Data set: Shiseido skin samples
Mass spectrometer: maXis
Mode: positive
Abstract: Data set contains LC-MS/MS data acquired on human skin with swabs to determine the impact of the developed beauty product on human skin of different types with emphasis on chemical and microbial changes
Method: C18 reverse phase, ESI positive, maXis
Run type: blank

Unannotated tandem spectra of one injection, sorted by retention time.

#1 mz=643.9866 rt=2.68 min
501.7818 [100] 429.8492 [87] 393.3034 [81] 535.0225 [74] 425.9081 [67] 432.7714 [62] 528.7867 [56] 627.5985 [48] 516.9329 [46] 622.8826 [43] 586.7944 [42] 515.8654 [42] 604.7623 [42] 554.5400 [31] 556.6909 [30] 484.2167 [29] 557.4717 [26] 554.0647 [19] 303.8323 [18] 554.0928 [18] 484.7600 [17] 279.7717 [15]

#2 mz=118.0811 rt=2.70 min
118.0869 [100]

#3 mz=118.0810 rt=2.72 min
98.9900 [100]

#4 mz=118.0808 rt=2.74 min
115.5052 [100]

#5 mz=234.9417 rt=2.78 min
225.0551 [100] 198.9294 [89] 191.0173 [71] 189.0100 [70]

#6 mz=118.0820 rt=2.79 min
118.0850 [100] 99.9516 [18] 115.5197 [14] 102.0118 [13]

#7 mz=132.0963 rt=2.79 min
110.0148 [100] 86.0937 [68]

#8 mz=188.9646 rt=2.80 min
152.9457 [100] 170.9620 [50] 170.9877 [50] 136.9308 [34] 162.1310 [28]

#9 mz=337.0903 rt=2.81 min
101.0576 [100] 189.0542 [99] 263.8872 [74] 270.9219 [65] 319.2799 [55] 237.8624 [54] 265.1114 [46] 300.8895 [43] 292.9040 [28] 260.9182 [24] 113.0095 [13]

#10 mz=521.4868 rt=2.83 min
507.4954 [100] 508.0024 [56] 498.4863 [40] 313.8806 [40] 418.8324 [34] 377.9923 [32] 519.5344 [32] 433.9696 [27] 463.4995 [26] 498.9803 [26] 509.9942 [24] 499.3107 [22] 462.8997 [21] 511.0157 [21] 325.8513 [20] 461.1485 [19] 512.2961 [19] 188.0192 [18] 422.8414 [18] 428.8479 [18] 469.4012 [18] 195.0292 [18]

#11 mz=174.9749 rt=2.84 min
156.9649 [100] 157.9544 [27] 146.9538 [19]

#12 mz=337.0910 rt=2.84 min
87.0434 [100] 262.8672 [78] 326.0253 [76] 276.9534 [65] 321.8958 [63] 302.9473 [55] 275.9116 [53] 310.3020 [53] 279.9992 [28] 311.2509 [15]
